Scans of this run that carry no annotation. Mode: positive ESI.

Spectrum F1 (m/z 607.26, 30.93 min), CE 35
Vs (>50%): 606.93

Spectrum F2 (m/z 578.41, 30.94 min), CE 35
Vs (>50%): 578.05

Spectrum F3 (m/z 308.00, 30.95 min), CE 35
Vs (>50%): 289.81
S (20-50%): 271.77
M (5-20%): 282.07, 267.10, 173.87, 299.89, 279.33, 236.85
W (<5%): 198.97, 247.83

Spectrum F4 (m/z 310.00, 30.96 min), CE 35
Vs (>50%): 292.83
S (20-50%): 300.08, 251.91, 171.82, 289.35
M (5-20%): 295.22, 249.75, 97.91, 263.86, 281.80
W (<5%): 273.94

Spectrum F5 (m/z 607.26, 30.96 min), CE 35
Vs (>50%): 606.90

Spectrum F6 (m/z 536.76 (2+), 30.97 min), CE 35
Vs (>50%): 537.03
M (5-20%): 1034.12, 1035.21
W (<5%): 1036.21, 539.08, 1016.20, 518.21, 518.93, 540.19

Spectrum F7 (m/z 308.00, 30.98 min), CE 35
Vs (>50%): 290.82, 290.18, 279.78
S (20-50%): 299.28, 289.22, 265.71
M (5-20%): 98.90, 230.02, 277.83, 271.23

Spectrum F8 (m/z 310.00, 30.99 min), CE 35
Vs (>50%): 291.80, 292.84
S (20-50%): 273.74, 290.99
M (5-20%): 263.73, 289.74, 197.88, 279.77
W (<5%): 252.01

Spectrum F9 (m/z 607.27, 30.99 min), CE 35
Vs (>50%): 606.87

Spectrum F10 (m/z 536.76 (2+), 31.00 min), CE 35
Vs (>50%): 537.04
M (5-20%): 1034.27
W (<5%): 1035.16, 1036.25, 1033.66, 1016.03, 539.55, 543.58

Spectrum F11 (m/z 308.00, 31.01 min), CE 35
Vs (>50%): 290.02, 266.78, 290.76
S (20-50%): 280.79, 247.79, 194.78, 246.79
M (5-20%): 195.86, 277.31, 176.78

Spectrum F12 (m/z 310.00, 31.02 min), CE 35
Vs (>50%): 291.70
S (20-50%): 292.82
M (5-20%): 210.93, 268.73, 295.19
W (<5%): 274.74, 250.78, 306.74

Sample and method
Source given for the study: Solanum lycopersicum
MS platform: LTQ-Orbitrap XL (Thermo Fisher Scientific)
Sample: cultivar: Micro-Tom; tissue: fruit; dev stage: stage 1 fruit; ecotype: Micro-Tom; organism: Solanum lycopersicum
Title: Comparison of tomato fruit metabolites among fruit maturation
